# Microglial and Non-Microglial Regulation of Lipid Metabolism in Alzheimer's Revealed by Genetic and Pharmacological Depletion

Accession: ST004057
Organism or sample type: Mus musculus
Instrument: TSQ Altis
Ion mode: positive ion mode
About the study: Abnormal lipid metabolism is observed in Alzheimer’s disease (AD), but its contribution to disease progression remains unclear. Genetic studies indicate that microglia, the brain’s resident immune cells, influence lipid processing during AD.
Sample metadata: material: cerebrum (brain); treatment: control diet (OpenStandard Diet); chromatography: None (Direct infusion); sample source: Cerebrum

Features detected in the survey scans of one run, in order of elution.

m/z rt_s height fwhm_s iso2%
625.1 364 4.2e5 14 -
976.6 364 2.4e5 11 -
720.7 365 6.1e5 5 -
853.7 365 4.7e5 26 -
691.6 365 4.1e5 8 -
880.6 365 3.2e5 22 -
985.0 365 3.0e5 16 -
965.1 365 2.9e5 18 -
874.6 365 2.8e5 18 -
887.4 365 2.6e5 9 -
824.1 365 2.4e5 6 -
968.0 365 2.4e5 8 -
959.1 365 2.3e5 18 -
921.1 365 2.1e5 7 -
698.8 365 1.8e5 6 -
935.1 365 1.7e5 10 -
730.5 366 4.9e5 45 -
639.4 366 4.8e5 43 -
854.4 366 4.6e5 5 -
915.7 366 3.8e5 25 -
907.4 366 3.1e5 11 -
968.9 366 3.1e5 31 -
905.1 366 2.7e5 7 -
957.2 366 2.6e5 18 -
952.4 366 1.7e5 17 -
623.4 366 4.0e5 33 -
621.0 366 3.0e5 17 -
985.6 366 2.8e5 24 -
946.2 366 2.5e5 5 -
919.3 366 2.4e5 26 -
982.1 366 2.1e5 14 -
967.3 366 1.7e5 5 -
896.1 367 4.7e5 14 -
977.6 367 2.5e5 34 -
995.1 367 2.1e5 18 -
609.9 367 2.0e5 29 -
731.6 368 5.1e5 84 -
927.8 368 4.1e5 70 -
929.8 368 4.0e5 34 -
943.4 368 2.7e5 11 -
874.3 368 2.5e5 6 -
989.9 368 2.5e5 14 -
613.9 368 2.3e5 17 -
987.1 368 2.3e5 20 -
936.3 368 2.1e5 10 -
953.5 368 2.1e5 15 -
922.9 368 2.0e5 10 -
984.1 368 1.6e5 6 -
923.7 369 3.0e5 71 -
955.6 369 2.3e5 18 -
928.2 369 2.2e5 13 -
926.1 369 2.2e5 17 -
975.3 369 2.0e5 7 -
639.9 370 3.5e5 7 -
880.0 370 3.4e5 12 -
618.9 370 2.8e5 6 -
610.5 370 2.7e5 51 -
989.6 370 2.4e5 22 -
911.4 370 2.0e5 11 -
654.1 370 3.8e5 8 -
942.5 370 2.7e5 6 -
962.4 370 2.2e5 31 -
666.3 370 1.9e5 14 -
637.4 371 3.9e5 30 -
963.8 371 3.3e5 25 -
639.1 371 2.6e5 8 -
950.0 371 2.5e5 9 -
929.0 371 2.3e5 22 -
985.1 371 2.2e5 24 -
874.9 371 1.9e5 4 -
611.4 372 4.2e5 22 -
979.8 372 3.9e5 11 -
864.4 372 3.4e5 6 -
651.0 372 2.9e5 7 -
969.4 372 2.6e5 42 -
697.9 372 2.5e5 5 -
979.1 372 2.2e5 22 -
998.5 372 2.2e5 34 -
935.8 373 6.3e5 15 -
939.6 373 3.1e5 19 -
731.1 373 2.9e5 11 -
998.9 373 2.9e5 20 -
963.2 373 2.7e5 17 -
917.9 373 2.3e5 5 -
728.2 373 2.1e5 7 -
895.4 374 3.6e5 10 -
943.9 374 3.4e5 22 -
662.4 374 3.2e5 5 -
639.5 374 5.6e5 9 -
711.8 374 4.1e5 7 -
655.5 374 3.6e5 23 -
921.6 374 2.7e5 45 -
664.8 374 2.6e5 6 -
929.0 374 2.0e5 22 -
983.4 374 1.8e5 11 -
992.3 374 1.7e5 4 -
934.7 375 5.1e5 6 -
843.9 375 3.6e5 6 -
903.3 375 3.2e5 7 -
931.6 375 2.9e5 43 -
707.2 375 2.7e5 9 -
975.6 375 2.5e5 22 -
990.6 375 2.4e5 5 -
892.1 375 2.2e5 6 -
981.1 375 2.0e5 22 -
648.5 376 5.0e5 55 -
926.6 376 4.7e5 4 -
942.2 376 2.6e5 10 -
940.3 376 1.9e5 7 -
905.6 377 3.8e5 32 -
945.4 377 2.9e5 6 -
690.7 377 2.9e5 6 -
889.0 377 2.3e5 5 -
916.2 377 2.3e5 6 -
920.2 377 1.9e5 16 -
706.5 378 4.3e5 58 -
957.2 378 2.6e5 12 -
689.1 378 2.7e5 6 -
961.6 378 2.6e5 14 -
970.3 378 2.2e5 6 -
942.9 379 5.3e5 19 -
899.4 379 4.1e5 14 -
672.9 379 3.2e5 6 -
939.7 379 2.6e5 21 -
965.7 379 2.6e5 10 -
705.1 379 2.3e5 5 -
980.3 379 2.2e5 11 -
984.7 379 2.1e5 14 -
988.3 379 1.9e5 19 -
947.1 380 2.5e5 6 -
887.3 380 2.3e5 16 -
954.4 380 2.2e5 17 -
673.9 381 4.1e5 13 -
940.9 381 2.6e5 47 -
608.0 381 1.8e5 4 -
935.1 381 1.8e5 6 -
908.0 382 4.2e5 8 -
912.2 382 3.3e5 11 -
621.2 382 2.8e5 11 -
961.5 382 2.5e5 6 -
889.4 382 2.1e5 7 -
939.1 382 2.1e5 6 -
936.1 382 3.1e5 10 -
747.8 382 2.7e5 5 -
639.2 383 4.1e5 6 -
826.0 383 3.5e5 6 -
642.1 383 2.7e5 11 -
987.7 383 2.5e5 10 -
927.2 384 2.7e5 14 -
966.4 384 2.6e5 24 -
951.2 384 2.0e5 18 -
948.4 384 1.8e5 10 -
619.0 385 3.2e5 11 -
874.4 385 2.5e5 23 -
972.2 385 2.2e5 6 -
876.2 385 2.1e5 15 -
877.3 385 2.0e5 5 -
650.8 385 1.8e5 9 -
661.2 386 4.5e5 9 -
655.1 386 2.6e5 9 -
990.7 386 2.2e5 13 -
677.8 386 2.2e5 6 -
721.8 386 3.3e5 12 -
944.3 386 2.4e5 8 -
995.1 386 1.9e5 17 -
607.4 387 3.7e5 329 -
997.8 387 3.0e5 26 -
702.8 387 3.0e5 6 -
958.1 387 2.0e5 10 -
860.5 388 4.1e5 18 -
875.6 388 2.8e5 47 -
983.1 388 1.8e5 7 -
945.5 389 3.1e5 10 -
963.6 389 2.9e5 25 -
919.9 389 2.1e5 7 -
727.9 390 2.8e5 12 -
874.0 390 2.5e5 5 -
992.8 390 2.3e5 27 -
918.5 390 2.2e5 9 -
667.0 390 2.8e5 8 -
980.7 390 2.3e5 8 -
975.0 390 2.0e5 13 -
967.0 391 3.7e5 14 -
944.8 391 3.1e5 341 -
942.2 391 2.9e5 17 -
950.6 391 2.6e5 23 -
986.0 391 2.6e5 14 -
923.8 391 2.6e5 11 -
933.3 391 2.5e5 24 -
612.8 391 2.4e5 18 -
978.9 391 2.1e5 18 -
976.8 391 2.0e5 15 -
722.5 392 9.3e5 58 -
857.5 392 4.5e5 14 -
935.9 392 4.1e5 6 -
900.8 392 4.0e5 6 -
748.9 392 3.6e5 8 -
638.4 392 2.7e5 24 -
930.3 392 2.6e5 8 -
952.6 392 2.6e5 6 -
